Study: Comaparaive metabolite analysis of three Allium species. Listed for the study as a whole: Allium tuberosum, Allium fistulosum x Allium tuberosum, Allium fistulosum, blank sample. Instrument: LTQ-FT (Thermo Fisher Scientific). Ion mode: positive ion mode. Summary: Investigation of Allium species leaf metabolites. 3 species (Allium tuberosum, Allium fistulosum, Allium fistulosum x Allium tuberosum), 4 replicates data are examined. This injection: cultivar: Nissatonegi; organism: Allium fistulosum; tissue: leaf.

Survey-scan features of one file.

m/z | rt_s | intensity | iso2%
646.265 | 1443 | 2.3e4 | -
1194.633 | 1445 | 5.8e4 | -
1105.112 | 1445 | 5.3e4 | -
208.082 | 1445 | 2.9e4 | -
1179.687 | 1445 | 2.3e4 | -
224.186 | 1445 | 2.1e4 | -
571.757 | 1446 | 5.3e4 | -
1140.117 | 1446 | 4.9e4 | -
1141.044 | 1446 | 3.3e4 | -
1150.520 | 1446 | 2.3e4 | -
1066.555 | 1448 | 5.5e4 | -
1040.561 | 1448 | 5.2e4 | -
1031.330 | 1448 | 3.5e4 | -
573.265 | 1448 | 2.7e4 | -
198.185 | 1448 | 2.1e4 | -
692.077 | 1450 | 5.5e4 | -
628.197 | 1452 | 2.5e4 | -
378.029 | 1452 | 2.1e4 | -
469.354 | 1454 | 6.6e4 | -
969.376 | 1454 | 5.4e4 | -
540.947 | 1456 | 2.6e4 | -
378.039 | 1456 | 2.3e4 | -
1062.501 | 1458 | 8.4e4 | -
565.737 | 1458 | 7.1e4 | -
142.098 | 1458 | 6.9e4 | -
1082.578 | 1458 | 5.7e4 | -
1097.568 | 1458 | 5.2e4 | -
1052.537 | 1458 | 5.2e4 | -
376.032 | 1458 | 4.2e4 | -
266.233 | 1458 | 4.0e4 | -
545.233 | 1460 | 6.7e4 | -
469.354 | 1460 | 6.3e4 | -
1017.414 | 1460 | 5.6e4 | -
618.748 | 1460 | 5.1e4 | -
1095.265 | 1460 | 4.0e4 | -
242.074 | 1460 | 2.1e4 | -
239.212 | 1462 | 1.9e4 | -
810.399 | 1464 | 7.0e4 | -
357.062 | 1466 | 5.9e4 | -
463.131 | 1466 | 1.5e4 | -
610.306 | 1466 | 1.1e4 | -
544.128 | 1468 | 6.0e4 | -
534.107 | 1468 | 3.6e4 | -
382.029 | 1468 | 1.6e4 | -
811.383 | 1471 | 1.5e4 | -
810.342 | 1471 | 9.4e3 | -
427.042 | 1475 | 7.2e4 | -
610.295 | 1475 | 2.6e4 | -
1101.663 | 1475 | 1.4e4 | -
142.098 | 1477 | 5.8e4 | -
611.168 | 1477 | 2.1e4 | -
1122.459 | 1478 | 4.6e4 | -
1262.165 | 1478 | 3.3e4 | -
195.088 | 1478 | 2.9e4 | -
921.481 | 1478 | 2.0e4 | -
223.015 | 1478 | 1.5e4 | -
241.071 | 1478 | 1.2e4 | -
921.454 | 1480 | 3.6e4 | -
1003.395 | 1480 | 2.9e4 | -
208.082 | 1480 | 2.1e4 | -
359.058 | 1480 | 1.4e4 | -
427.041 | 1482 | 6.3e4 | -
885.550 | 1482 | 2.9e4 | -
333.104 | 1483 | 2.7e4 | -
190.071 | 1483 | 2.3e4 | -
419.442 | 1483 | 1.7e4 | -
811.438 | 1485 | 2.4e4 | -
609.311 | 1485 | 1.5e4 | -
558.919 | 1487 | 2.5e4 | -
679.297 | 1489 | 6.5e4 | -
811.453 | 1491 | 1.0e4 | -
308.000 | 1495 | 1.1e4 | -
624.261 | 1497 | 3.4e4 | -
901.479 | 1497 | 2.9e4 | -
1064.563 | 1497 | 2.4e4 | -
236.164 | 1497 | 1.5e4 | -
464.064 | 1499 | 2.8e4 | -
823.340 | 1499 | 2.2e4 | -
609.310 | 1499 | 9.7e3 | -
470.357 | 1501 | 1.7e4 | -
306.999 | 1503 | 6.6e4 | -
613.598 | 1503 | 1.4e4 | -
315.086 | 1503 | 9.8e3 | -
676.166 | 1505 | 6.1e4 | -
511.126 | 1505 | 4.9e4 | -
593.179 | 1505 | 4.6e4 | -
198.185 | 1505 | 1.4e4 | -
429.038 | 1505 | 1.0e4 | -
432.021 | 1507 | 2.1e4 | -
457.192 | 1507 | 1.7e4 | -
388.011 | 1507 | 1.5e4 | -
463.130 | 1507 | 1.4e4 | -
386.020 | 1507 | 1.3e4 | -
142.097 | 1509 | 4.7e4 | -
810.433 | 1509 | 4.4e4 | -
609.241 | 1509 | 1.1e4 | -
609.289 | 1510 | 7.8e4 | -
243.071 | 1510 | 1.7e4 | -
526.966 | 1510 | 1.5e4 | -
459.222 | 1514 | 3.7e4 | -
812.417 | 1514 | 2.7e4 | -
223.063 | 1514 | 2.3e4 | -
432.020 | 1516 | 1.6e4 | -
534.052 | 1516 | 1.6e4 | -
428.041 | 1517 | 2.9e4 | -
460.034 | 1517 | 2.7e4 | -
223.064 | 1519 | 2.3e4 | -
566.078 | 1519 | 1.8e4 | -
431.080 | 1520 | 2.7e4 | -
1045.559 | 1520 | 2.4e4 | -
357.062 | 1522 | 7.9e4 | -
486.139 | 1522 | 7.2e4 | -
223.015 | 1522 | 1.7e4 | -
182.985 | 1522 | 1.6e4 | -
386.019 | 1522 | 9.6e3 | -
558.585 | 1524 | 3.3e4 | -
236.164 | 1524 | 1.5e4 | -
419.191 | 1525 | 1.8e4 | -
470.357 | 1525 | 1.7e4 | -
610.261 | 1525 | 1.2e4 | -
634.141 | 1527 | 2.6e4 | -
558.919 | 1528 | 3.0e4 | -
628.194 | 1528 | 2.3e4 | -
1146.752 | 1528 | 1.7e4 | -
1120.729 | 1528 | 1.7e4 | -
309.997 | 1528 | 1.3e4 | -
358.061 | 1530 | 1.3e4 | -
1031.541 | 1531 | 4.1e4 | -
818.412 | 1531 | 2.1e4 | -
1123.675 | 1531 | 1.5e4 | -
223.063 | 1533 | 1.8e4 | -
1133.537 | 1533 | 1.7e4 | -
394.351 | 1533 | 1.2e4 | -
282.102 | 1535 | 4.5e4 | -
559.254 | 1535 | 1.9e4 | -
544.127 | 1542 | 5.4e4 | -
540.612 | 1542 | 4.8e4 | -
249.206 | 1542 | 3.0e4 | -
1080.301 | 1542 | 1.9e4 | -
377.041 | 1546 | 4.5e4 | -
567.096 | 1546 | 3.8e4 | -
1133.184 | 1546 | 2.6e4 | -
1079.198 | 1546 | 2.5e4 | -
242.074 | 1546 | 2.3e4 | -
456.129 | 1548 | 7.3e4 | -
391.284 | 1548 | 2.0e4 | -
810.845 | 1548 | 1.3e4 | -
1133.535 | 1552 | 2.3e4 | -
306.999 | 1554 | 2.7e4 | -
1110.313 | 1554 | 1.9e4 | -
376.042 | 1556 | 3.8e4 | -
602.614 | 1556 | 3.7e4 | -
1110.207 | 1556 | 1.8e4 | -
889.515 | 1558 | 7.5e4 | -
582.101 | 1558 | 4.1e4 | -
239.212 | 1558 | 1.0e4 | -
419.441 | 1560 | 3.2e4 | -
142.097 | 1562 | 4.1e4 | -
505.970 | 1564 | 3.1e4 | -
609.311 | 1567 | 1.8e4 | -
610.294 | 1568 | 3.4e4 | -
541.280 | 1568 | 3.1e4 | -
242.074 | 1568 | 2.1e4 | -
227.983 | 1570 | 2.6e4 | -
499.058 | 1570 | 2.6e4 | -
807.344 | 1572 | 7.0e4 | -
266.232 | 1572 | 4.7e4 | -
811.879 | 1572 | 1.3e4 | -
142.097 | 1574 | 3.8e4 | -
470.357 | 1576 | 1.4e4 | -
235.176 | 1576 | 1.3e4 | -
610.304 | 1579 | 1.3e4 | -
224.012 | 1581 | 7.1e4 | -
221.066 | 1581 | 6.0e4 | -
236.164 | 1581 | 1.6e4 | -
1079.189 | 1581 | 1.3e4 | -
380.036 | 1583 | 1.6e4 | -
578.311 | 1585 | 1.9e4 | -
504.985 | 1585 | 1.8e4 | -
382.029 | 1587 | 2.0e4 | -
480.157 | 1587 | 1.3e4 | -
1153.056 | 1589 | 2.4e4 | -
1153.458 | 1589 | 2.3e4 | -
810.400 | 1591 | 5.9e4 | -
1153.258 | 1591 | 2.6e4 | -
337.041 | 1591 | 2.1e4 | -
369.013 | 1593 | 7.8e4 | -
861.263 | 1593 | 4.9e4 | -
1152.855 | 1593 | 2.4e4 | -
308.000 | 1593 | 1.9e4 | -
509.964 | 1596 | 2.7e4 | -
391.284 | 1596 | 2.0e4 | -
283.100 | 1596 | 1.0e4 | -
386.039 | 1598 | 4.6e4 | -
463.959 | 1598 | 4.1e4 | -
977.285 | 1598 | 1.9e4 | -
315.093 | 1600 | 8.1e4 | -
142.097 | 1600 | 5.0e4 | -
227.983 | 1600 | 3.0e4 | -
419.191 | 1600 | 1.7e4 | -
282.102 | 1602 | 4.8e4 | -
810.433 | 1602 | 4.3e4 | -
1139.274 | 1602 | 3.6e4 | -
1428.349 | 1602 | 3.3e4 | -
818.412 | 1602 | 2.2e4 | -
1150.461 | 1604 | 6.2e4 | -
1424.092 | 1604 | 6.0e4 | -
1139.475 | 1604 | 4.9e4 | -
207.159 | 1604 | 3.2e4 | -
1427.593 | 1604 | 2.8e4 | -
499.058 | 1604 | 2.7e4 | -
810.344 | 1604 | 1.9e4 | -
382.029 | 1604 | 1.2e4 | -
1423.339 | 1606 | 4.7e4 | -
540.612 | 1606 | 4.5e4 | -
1149.458 | 1606 | 4.3e4 | -
967.371 | 1606 | 2.1e4 | -
1428.095 | 1606 | 2.0e4 | -
224.012 | 1608 | 7.4e4 | -
1139.675 | 1608 | 2.0e4 | -
239.212 | 1608 | 1.0e4 | -
505.970 | 1610 | 3.4e4 | -
282.102 | 1614 | 3.6e4 | -
243.071 | 1614 | 2.4e4 | -
242.074 | 1614 | 2.3e4 | -
1123.675 | 1614 | 1.3e4 | -
224.012 | 1615 | 7.7e4 | -
811.435 | 1615 | 2.3e4 | -
142.097 | 1617 | 4.1e4 | -
235.182 | 1617 | 3.9e4 | -
558.919 | 1617 | 3.6e4 | -
315.096 | 1617 | 1.2e4 | -
810.967 | 1617 | 9.7e3 | -
431.135 | 1619 | 5.6e4 | -
576.099 | 1621 | 3.2e4 | -
518.111 | 1627 | 3.4e4 | -
249.206 | 1630 | 3.5e4 | -
242.077 | 1632 | 1.2e4 | -
309.997 | 1634 | 1.5e4 | -
1118.721 | 1635 | 7.6e4 | -
554.175 | 1635 | 2.4e4 | -
142.097 | 1637 | 5.1e4 | -
294.264 | 1639 | 1.5e4 | -
283.100 | 1642 | 1.3e4 | -
893.344 | 1644 | 4.3e4 | -
199.988 | 1644 | 1.2e4 | -
382.029 | 1646 | 2.3e4 | -
578.812 | 1646 | 1.4e4 | -
609.309 | 1648 | 1.2e4 | -
1495.682 | 1649 | 1.7e4 | -
224.012 | 1651 | 8.2e4 | -
243.071 | 1651 | 3.2e4 | -
610.303 | 1653 | 1.0e4 | -
236.184 | 1655 | 4.4e4 | -
195.088 | 1655 | 2.4e4 | -
611.167 | 1655 | 1.5e4 | -
541.281 | 1656 | 2.4e4 | -
1120.726 | 1658 | 2.5e4 | -
242.077 | 1658 | 1.2e4 | -
419.442 | 1660 | 2.0e4 | -
534.052 | 1662 | 3.5e4 | -
810.896 | 1664 | 4.6e4 | -
236.184 | 1667 | 4.6e4 | -
470.357 | 1667 | 1.5e4 | -
818.912 | 1667 | 1.4e4 | -
505.098 | 1667 | 1.3e4 | -
610.260 | 1667 | 1.3e4 | -
306.999 | 1667 | 1.2e4 | -
380.036 | 1673 | 1.7e4 | -
378.043 | 1673 | 1.5e4 | -
1103.602 | 1675 | 7.4e4 | -
1102.599 | 1676 | 4.0e4 | -
142.098 | 1676 | 3.3e4 | -
203.056 | 1678 | 5.6e4 | -
235.176 | 1678 | 2.7e4 | -
382.029 | 1678 | 1.6e4 | -
609.310 | 1678 | 1.5e4 | -
377.041 | 1680 | 5.7e4 | -
362.017 | 1680 | 4.9e4 | -
357.039 | 1680 | 2.6e4 | -
1103.137 | 1680 | 1.4e4 | -
243.071 | 1682 | 3.0e4 | -
1104.104 | 1682 | 2.3e4 | -
315.087 | 1682 | 1.1e4 | -
223.064 | 1684 | 2.6e4 | -
612.289 | 1684 | 1.9e4 | -
1102.817 | 1684 | 1.9e4 | -
376.031 | 1686 | 2.2e4 | -
893.666 | 1691 | 1.9e4 | -
608.071 | 1693 | 4.7e4 | -
893.466 | 1693 | 2.8e4 | -
382.029 | 1693 | 1.8e4 | -
207.159 | 1695 | 1.3e4 | -
198.185 | 1696 | 1.7e4 | -
610.261 | 1696 | 1.4e4 | -
224.008 | 1696 | 9.6e3 | -
470.357 | 1698 | 1.5e4 | -
534.052 | 1700 | 4.7e4 | -
810.433 | 1700 | 4.4e4 | -
266.232 | 1700 | 4.2e4 | -
810.845 | 1700 | 1.1e4 | -
578.812 | 1704 | 1.3e4 | -
142.097 | 1706 | 3.7e4 | -
810.875 | 1710 | 4.4e4 | -
242.074 | 1710 | 2.9e4 | -
535.051 | 1710 | 1.4e4 | -
609.239 | 1710 | 1.4e4 | -
379.038 | 1711 | 7.7e4 | -
631.276 | 1711 | 2.5e4 | -
480.157 | 1711 | 1.5e4 | -
223.064 | 1713 | 3.7e4 | -
818.912 | 1713 | 1.8e4 | -
377.041 | 1715 | 5.5e4 | -
309.997 | 1715 | 1.8e4 | -
382.029 | 1715 | 1.7e4 | -
419.190 | 1717 | 2.3e4 | -
381.018 | 1717 | 1.3e4 | -
609.240 | 1719 | 1.2e4 | -
224.186 | 1721 | 1.8e4 | -
558.585 | 1722 | 4.6e4 | -
249.206 | 1724 | 3.4e4 | -
401.039 | 1726 | 2.6e4 | -
578.812 | 1726 | 1.5e4 | -
142.097 | 1729 | 3.8e4 | -
266.232 | 1729 | 3.4e4 | -
811.435 | 1729 | 2.2e4 | -
559.254 | 1733 | 1.7e4 | -
198.185 | 1733 | 1.7e4 | -
236.164 | 1735 | 1.6e4 | -
812.417 | 1737 | 2.4e4 | -
531.030 | 1737 | 1.2e4 | -
609.069 | 1737 | 1.0e4 | -
266.232 | 1738 | 4.5e4 | -
628.215 | 1738 | 1.5e4 | -
541.280 | 1740 | 2.5e4 | -
818.411 | 1740 | 2.1e4 | -
1123.677 | 1740 | 1.7e4 | -
242.077 | 1740 | 1.4e4 | -
378.025 | 1742 | 2.3e4 | -
419.441 | 1742 | 2.1e4 | -
810.846 | 1742 | 1.1e4 | -
236.184 | 1744 | 4.8e4 | -
223.015 | 1744 | 1.2e4 | -
419.190 | 1745 | 2.4e4 | -
377.041 | 1749 | 5.8e4 | -
376.028 | 1749 | 2.9e4 | -
142.097 | 1753 | 4.3e4 | -
378.028 | 1758 | 1.9e4 | -
609.260 | 1760 | 5.6e4 | -
1103.855 | 1760 | 1.3e4 | -
282.101 | 1762 | 7.9e4 | -
1011.508 | 1762 | 4.2e4 | -
859.304 | 1762 | 2.6e4 | -
612.290 | 1762 | 1.7e4 | -
380.036 | 1762 | 1.7e4 | -
315.088 | 1762 | 1.1e4 | -
697.182 | 1764 | 5.3e4 | -
420.222 | 1764 | 5.2e4 | -
376.042 | 1765 | 5.3e4 | -
241.070 | 1765 | 1.9e4 | -
1212.485 | 1767 | 2.1e4 | -
470.357 | 1767 | 1.8e4 | -
315.086 | 1767 | 1.4e4 | -
236.184 | 1771 | 5.3e4 | -
316.092 | 1771 | 4.5e4 | -
182.985 | 1771 | 2.1e4 | -
609.240 | 1771 | 1.4e4 | -
609.309 | 1771 | 1.3e4 | -
242.074 | 1773 | 3.4e4 | -
381.017 | 1773 | 1.4e4 | -
1124.679 | 1773 | 1.2e4 | -
810.845 | 1773 | 1.2e4 | -
415.018 | 1775 | 1.6e4 | -
382.029 | 1777 | 2.1e4 | -
227.983 | 1777 | 1.9e4 | -
818.412 | 1777 | 1.7e4 | -
380.022 | 1777 | 1.6e4 | -
376.032 | 1779 | 2.4e4 | -
283.104 | 1779 | 1.0e4 | -
638.606 | 1780 | 1.3e4 | -
242.074 | 1782 | 2.9e4 | -
633.975 | 1782 | 1.1e4 | -
903.233 | 1786 | 1.9e4 | -
142.097 | 1788 | 4.1e4 | -
673.182 | 1788 | 3.8e4 | -
249.206 | 1790 | 3.5e4 | -
811.303 | 1790 | 2.4e4 | -
609.309 | 1790 | 1.4e4 | -
223.064 | 1792 | 4.5e4 | -
264.090 | 1792 | 3.7e4 | -
223.015 | 1792 | 1.1e4 | -
284.097 | 1794 | 1.1e4 | -
1119.724 | 1796 | 5.7e4 | -
540.946 | 1796 | 5.0e4 | -
810.432 | 1796 | 4.7e4 | -
1123.677 | 1798 | 1.6e4 | -
242.077 | 1798 | 9.9e3 | -
377.041 | 1800 | 6.2e4 | -
266.232 | 1800 | 3.5e4 | -
391.108 | 1807 | 1.1e4 | -
